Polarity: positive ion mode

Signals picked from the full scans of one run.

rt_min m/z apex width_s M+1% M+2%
17.37 633.605 3.9e1 15 - -
17.37 526.535 3.6e1 7 - -
17.37 102.126 2.6e1 7 - -
17.37 158.961 1.9e1 7 - -
17.37 478.430 1.8e1 3 - -
17.37 438.381 1.8e1 7 - -
17.37 485.367 1.6e1 7 - -
17.38 564.546 6.9e1 8 - -
17.38 649.643 3.4e1 6 - -
17.38 563.511 3.3e1 5 - -
17.39 674.649 4.6e1 5 - -
17.39 593.583 4.2e1 19 - -
17.39 413.268 3.6e1 11 - -
17.39 385.294 3.5e1 19 - -
17.39 549.512 2.8e1 8 - -
17.39 547.505 2.6e1 5 - -
17.39 498.500 2.6e1 7 - -
17.39 684.639 2.4e1 3 - -
17.39 528.410 1.9e1 6 - -
17.39 469.419 1.8e1 6 - -
17.39 695.699 1.6e1 4 - -
17.39 563.526 3.9e1 5 - -
17.39 589.548 2.9e1 3 - -
17.39 631.582 2.6e1 3 - -
17.39 611.621 2.6e1 4 - -
17.39 584.604 2.4e1 3 - -
17.39 105.953 1.4e1 3 - -
17.40 352.355 6.1e1 3 - -
17.40 524.513 5.4e1 22 40 -
17.40 708.515 4.8e1 4 - -
17.40 548.517 4.5e1 12 - -
17.40 562.518 4.2e1 3 - -
17.40 600.539 3.7e1 8 50 -
17.40 510.499 3.6e1 9 - -
17.40 696.625 2.4e1 5 - -
17.40 499.387 1.8e1 3 - -
17.40 714.687 1.7e1 3 - -
17.41 690.671 3.4e1 6 - -
17.41 678.666 3.0e1 14 - -
17.41 355.280 2.9e1 6 - -
17.41 567.560 2.8e1 2 - -
17.42 540.539 5.4e1 8 - -
17.42 764.531 4.1e1 5 - -
17.42 694.703 2.3e1 5 - -
17.42 543.462 2.1e1 6 - -
17.42 718.726 2.1e1 7 - -
17.42 533.489 2.0e1 4 - -
17.42 667.650 1.9e1 4 - -
17.42 626.653 1.9e1 4 - -
17.42 544.466 1.5e1 5 - -
17.43 550.531 6.3e1 16 - -
17.43 660.636 4.9e1 13 - -
17.43 656.609 3.2e1 9 - -
17.43 504.447 2.8e1 11 - -
17.43 226.948 2.0e1 2 - -
17.44 634.629 6.3e1 8 - -
17.44 366.324 1.7e1 4 - -
17.45 688.673 3.7e1 5 - -
17.45 496.480 3.0e1 9 - -
17.45 415.300 2.9e1 6 - -
17.45 129.988 2.8e1 24 - -
17.45 481.443 2.0e1 7 - -
17.45 158.964 1.4e1 4 - -
17.45 579.562 4.5e1 9 - -
17.45 595.600 3.7e1 5 - -
17.45 520.483 3.2e1 4 - -
17.45 479.429 1.7e1 6 - -
17.46 445.313 4.2e1 6 - -
17.46 763.513 3.5e1 9 - -
17.46 575.428 3.4e1 8 - -
17.46 689.515 2.7e1 3 - -
17.47 630.599 5.4e1 8 - -
17.47 602.556 4.8e1 11 - -
17.47 676.664 4.4e1 4 - -
17.47 551.531 2.7e1 6 - -
17.47 675.666 2.2e1 13 - -
17.47 527.419 1.8e1 6 - -
17.47 463.387 1.6e1 4 - -
17.48 607.595 4.6e1 31 - -
17.48 522.492 4.2e1 3 - -
17.48 313.233 3.6e1 9 - -
17.48 217.102 3.5e1 10 - -
17.48 601.506 2.9e1 4 - -
17.48 533.481 2.1e1 6 - -
17.48 729.683 1.6e1 5 - -
17.48 304.966 1.4e1 7 - -
17.49 596.602 6.7e1 9 - -
17.49 648.633 6.2e1 11 - -
17.49 660.625 4.9e1 4 - -
17.49 621.620 4.3e1 9 - -
17.49 692.687 3.9e1 6 - -
17.49 102.129 3.1e1 8 - -
17.49 429.320 2.9e1 4 - -
17.49 718.712 2.5e1 5 - -
17.49 575.549 2.1e1 5 - -
17.49 513.417 1.8e1 5 - -
17.50 648.647 4.9e1 6 - -
17.50 624.642 4.8e1 9 - -
17.50 565.554 4.0e1 10 - -
17.50 413.274 3.0e1 5 - -
17.50 647.625 2.7e1 4 - -
17.50 691.681 1.8e1 4 - -
17.50 512.401 1.4e1 3 - -
17.50 658.619 4.8e1 6 - -
17.50 704.685 2.3e1 7 - -
17.50 441.309 2.1e1 7 - -
17.50 516.433 1.8e1 2 - -
17.51 554.564 5.6e1 9 - -
17.51 624.633 5.4e1 5 - -
17.51 574.524 4.3e1 11 - -
17.51 628.576 4.0e1 5 - -
17.51 591.566 3.6e1 10 - -
17.51 705.510 2.0e1 5 - -
17.51 585.494 2.0e1 3 - -
17.51 665.459 1.4e1 4 - -
17.52 650.660 5.2e1 4 - -
17.52 642.593 3.3e1 7 - -
17.52 617.586 2.9e1 8 - -
17.52 530.476 2.8e1 3 - -
17.52 505.444 2.8e1 6 - -
17.52 684.641 2.6e1 4 - -
17.52 708.505 2.1e1 8 - -
17.52 612.505 2.0e1 4 - -
17.52 639.661 2.0e1 6 - -
17.52 492.443 1.9e1 7 - -
17.53 616.574 5.6e1 27 - -
17.53 605.577 4.3e1 10 - -
17.53 510.488 4.1e1 5 - -
17.53 540.550 4.0e1 4 - -
17.53 546.493 3.7e1 8 - -
17.53 520.475 3.7e1 5 - -
17.53 560.516 3.6e1 8 - -
17.53 539.518 3.2e1 7 - -
17.53 371.276 2.6e1 8 - -
17.53 701.688 2.0e1 4 - -
17.53 527.539 1.7e1 2 - -
17.53 438.382 1.7e1 6 - -
17.53 402.288 1.6e1 4 - -
17.54 566.559 6.8e1 11 - -
17.54 536.513 5.8e1 13 - -
17.54 588.540 5.3e1 12 - -
17.54 562.531 4.8e1 5 - -
17.54 522.500 4.1e1 9 - -
17.54 513.402 3.1e1 4 - -
17.54 597.620 2.7e1 4 - -
17.54 547.496 2.6e1 5 - -
17.54 504.438 2.1e1 3 - -
17.54 537.530 1.8e1 6 - -
17.54 495.460 1.8e1 9 - -
17.54 927.261 1.5e1 6 - -
17.55 638.647 4.6e1 3 - -
17.55 595.589 4.5e1 10 - -
17.55 663.465 3.8e1 12 - -
17.55 666.683 3.0e1 4 - -
17.55 498.504 2.7e1 5 - -
17.55 473.361 2.3e1 5 - -
17.55 341.262 2.3e1 6 - -
17.55 675.502 1.8e1 6 - -
17.55 710.668 1.8e1 3 - -
17.55 304.975 1.5e1 4 - -
17.56 578.566 6.4e1 13 - -
17.56 182.191 5.0e1 6 - -
17.56 576.535 4.9e1 3 - -
17.56 567.563 4.2e1 9 - -
17.56 102.125 3.3e1 3 - -
17.56 583.602 3.0e1 6 - -
17.56 664.671 4.6e1 7 - -
17.56 680.700 3.0e1 6 - -
17.56 509.476 1.9e1 4 - -
17.56 484.375 1.6e1 3 - -
17.56 527.438 1.3e1 4 - -
17.57 555.574 2.3e1 4 - -
17.57 621.421 1.7e1 6 - -
17.58 102.129 4.2e1 3 - -
17.58 553.549 3.1e1 9 - -
17.58 498.497 2.2e1 3 - -
17.58 726.676 1.4e1 5 - -
17.59 538.531 4.8e1 6 - -
17.59 674.651 4.6e1 9 - -
17.59 660.631 4.1e1 4 - -
17.59 313.238 3.9e1 5 - -
17.60 170.101 1.8e1 4 - -
17.61 621.606 3.7e1 6 - -
17.61 685.429 2.6e1 5 - -
17.61 560.506 3.2e1 5 - -
17.61 567.572 3.1e1 4 - -
17.61 652.683 3.0e1 4 - -
17.61 519.465 2.3e1 4 - -
17.61 750.517 2.1e1 8 - -
17.61 514.533 1.9e1 4 - -
17.62 610.621 5.2e1 4 - -
17.62 401.291 3.8e1 8 - -
17.62 565.535 3.8e1 5 - -
17.62 430.919 3.7e1 3 - -
17.62 581.573 3.3e1 6 - -
17.62 551.522 2.7e1 5 - -
17.62 597.608 2.6e1 6 - -
17.62 386.286 1.3e1 8 - -
17.63 568.575 4.6e1 2 - -
17.63 470.106 4.2e1 3 - -
17.63 510.504 3.7e1 5 - -
17.63 637.648 3.2e1 9 - -
17.63 232.016 1.7e1 7 - -
17.63 641.558 1.5e1 4 - -
17.64 602.561 5.6e1 10 - -
17.64 635.633 3.6e1 4 - -
17.64 631.597 3.1e1 8 - -
17.64 129.992 3.0e1 8 - -
17.64 145.982 2.6e1 3 - -
17.64 686.650 2.5e1 5 - -
17.64 533.371 2.3e1 4 - -
17.64 529.437 1.9e1 3 - -
17.64 655.582 1.8e1 2 - -
17.64 355.277 1.7e1 7 - -
17.64 653.673 1.6e1 13 - -
17.65 638.641 4.1e1 4 - -
17.65 469.913 3.1e1 6 - -
17.65 129.987 3.0e1 9 - -
17.65 551.531 3.0e1 3 - -
17.65 362.933 2.7e1 10 - -
17.65 544.476 2.0e1 4 - -
17.65 102.089 1.9e1 14 - -
17.66 664.656 4.2e1 8 - -
17.66 362.921 3.1e1 7 - -
17.66 549.506 2.8e1 8 - -
17.66 469.936 2.5e1 5 - -
17.66 537.522 2.4e1 7 - -
17.66 557.453 1.8e1 4 - -
17.66 498.897 1.7e1 8 - -
17.66 585.514 1.7e1 5 - -
17.66 618.581 6.4e1 5 - -
17.66 582.591 6.3e1 13 - -
17.66 672.641 3.5e1 6 - -
17.66 595.607 3.0e1 5 - -
17.66 498.910 2.3e1 4 - -
17.66 671.624 2.1e1 6 - -
17.66 509.487 2.1e1 4 - -
17.67 619.593 4.7e1 5 - -
17.67 623.618 4.3e1 9 - -
17.67 600.538 3.5e1 5 - -
17.67 692.698 3.0e1 8 - -
17.67 575.539 2.0e1 4 - -
17.68 550.527 4.9e1 9 - -
17.68 510.497 4.4e1 7 - -
17.69 576.544 5.2e1 9 - -
17.69 660.633 5.0e1 4 - -
17.69 630.595 4.1e1 6 - -
17.69 607.598 3.6e1 6 - -
17.69 665.661 2.4e1 5 - -
17.69 599.512 2.1e1 9 - -
17.70 636.631 6.6e1 23 - -
17.70 548.515 5.3e1 6 - -
17.70 690.688 3.7e1 5 - -
17.70 647.623 3.6e1 9 - -
17.70 635.620 3.6e1 9 - -
17.70 430.906 3.3e1 5 - -
17.70 541.538 2.5e1 4 - -
17.70 795.552 1.3e1 5 - -
17.71 550.531 5.9e1 6 - -
17.71 538.535 5.0e1 4 - -
17.71 588.551 4.7e1 7 - -
17.71 574.535 3.7e1 6 - -
17.71 313.235 3.6e1 8 - -
17.71 506.469 2.7e1 4 - -
17.71 555.568 2.5e1 6 - -
17.71 511.499 2.4e1 4 - -
17.72 610.620 6.8e1 7 - -
17.72 590.565 6.2e1 9 - -
17.72 692.683 3.7e1 6 - -
17.72 579.550 3.4e1 4 - -
17.72 684.639 2.2e1 2 - -
17.72 478.424 1.5e1 3 - -
17.72 393.312 1.4e1 5 - -
17.72 651.466 1.4e1 4 - -
17.72 450.393 1.3e1 4 - -
17.72 604.580 6.7e1 7 - -
17.72 554.549 5.1e1 6 - -
17.72 589.536 3.3e1 4 - -
17.72 539.533 2.9e1 8 - -
17.72 617.592 2.9e1 5 - -
17.72 505.441 2.8e1 5 - -
17.73 536.510 5.5e1 9 - -
17.73 540.541 5.1e1 7 - -
17.73 624.635 4.8e1 8 - -
17.73 644.613 4.7e1 3 65 -
17.73 628.571 3.6e1 13 - -
17.73 508.479 3.0e1 6 - -
17.73 547.490 2.9e1 5 - -
17.73 569.581 2.8e1 5 - -
17.73 570.586 2.3e1 4 - -
17.73 521.480 2.1e1 3 - -
17.73 718.694 1.9e1 5 - -
17.74 658.613 4.6e1 4 - -
17.74 678.681 3.7e1 14 - -
17.74 520.478 3.0e1 7 - -
17.74 429.302 2.4e1 4 - -
17.74 613.523 1.8e1 4 - -
17.75 582.596 5.5e1 6 - -
17.75 607.587 4.8e1 4 - -
17.75 614.551 4.6e1 8 - -
17.75 672.640 3.4e1 3 - -
17.75 498.496 2.6e1 5 - -
17.75 385.288 2.2e1 4 - -
17.75 495.465 1.9e1 5 - -
17.75 513.402 1.5e1 6 - -
17.75 451.398 1.4e1 4 - -
17.76 632.609 5.8e1 9 - -
17.76 662.652 5.7e1 14 59 -
17.76 582.589 5.7e1 4 - -
17.76 650.659 5.2e1 4 - -
17.76 540.549 5.2e1 6 - -
17.76 554.559 5.0e1 6 - -
17.76 524.513 4.3e1 5 - -
17.76 522.492 3.6e1 7 - -
17.76 555.556 3.3e1 9 - -
17.76 518.462 2.8e1 4 - -
17.76 494.468 2.8e1 7 - -
17.76 669.599 2.2e1 4 - -
17.77 618.590 6.1e1 4 - -
17.77 621.601 4.0e1 5 - -
17.77 560.518 3.9e1 7 - -
17.77 649.637 3.4e1 10 - -
17.77 577.548 3.1e1 6 - -
17.77 538.527 5.1e1 4 - -
17.77 371.275 3.1e1 9 - -
17.77 615.576 2.4e1 6 - -
17.77 517.439 2.1e1 4 - -
17.78 401.286 4.4e1 7 - -
17.78 657.615 2.6e1 5 - -
17.78 694.723 1.6e1 2 - -
17.79 338.343 6.5e1 6 - -
17.79 575.528 2.7e1 6 - -
17.79 730.702 1.9e1 3 - -
17.82 336.892 4.3e1 2 - -
17.82 107.963 4.1e1 2 - -
17.82 504.829 1.7e1 4 - -
17.83 389.808 4.2e1 2 - -
17.83 283.910 3.3e1 6 - -
17.84 391.787 4.7e1 3 - -
17.84 147.967 4.6e1 3 - -
17.86 166.989 2.3e1 4 - -
17.86 195.995 2.3e1 3 - -
17.88 254.915 6.4e1 4 - -
17.88 370.833 4.4e1 4 - -
17.88 163.994 2.6e1 10 - -
17.88 217.860 2.4e1 3 - -
17.88 423.782 2.1e1 4 - -
17.88 592.635 1.9e1 4 - -
17.88 253.907 4.9e1 4 - -
17.88 353.828 4.2e1 5 - -
17.88 240.895 2.4e1 4 - -
17.88 212.887 2.2e1 6 - -
17.89 133.928 5.4e1 3 - -
17.89 293.854 5.3e1 3 - -
17.89 398.744 1.7e1 5 - -
17.90 199.978 5.3e1 4 - -
17.90 358.810 4.9e1 4 - -
17.90 295.860 2.8e1 4 - -
17.92 420.790 3.4e1 5 - -
17.92 139.000 2.1e1 5 - -
17.92 117.933 1.9e1 6 - -
17.93 112.960 4.9e1 9 - -
17.93 137.988 3.0e1 4 - -
17.94 171.995 6.6e1 6 - -
17.94 140.958 3.1e1 5 - -
17.94 180.989 2.3e1 2 - -
17.94 299.908 5.2e1 9 - -
17.94 110.521 4.5e1 14 - -
17.94 262.853 4.2e1 5 - -
17.94 494.815 3.4e1 5 - -
17.94 155.969 1.9e1 6 - -
17.94 178.989 1.3e1 9 - -
17.95 156.969 5.5e1 8 - -
17.95 115.965 3.5e1 5 - -
17.95 138.992 2.2e1 8 - -
17.95 148.473 1.5e1 6 - -
17.96 304.894 5.3e1 5 - -
17.96 112.957 5.3e1 4 - -
17.96 144.982 3.9e1 8 - -
17.96 126.958 3.0e1 5 - -
17.96 136.460 1.5e1 6 - -
17.98 110.517 3.2e1 7 - -
17.98 165.986 2.0e1 5 - -
17.98 153.012 1.9e1 4 - -
17.98 109.020 1.7e1 10 - -
17.98 334.793 1.3e1 4 - -
17.99 271.893 2.3e1 6 - -
17.99 127.454 1.9e1 9 - -
17.99 364.811 1.5e1 5 - -
18.00 185.982 3.5e1 10 - -
18.01 304.888 4.5e1 12 - -
18.01 454.782 1.8e1 6 - -
18.01 131.933 1.7e1 4 - -
18.01 109.022 1.6e1 6 - -
18.02 512.815 3.8e1 5 - -
18.02 406.787 2.9e1 9 - -
18.02 126.958 2.3e1 5 - -
18.02 146.979 1.7e1 3 - -
18.03 112.958 4.4e1 6 - -
18.03 270.891 2.2e1 4 - -
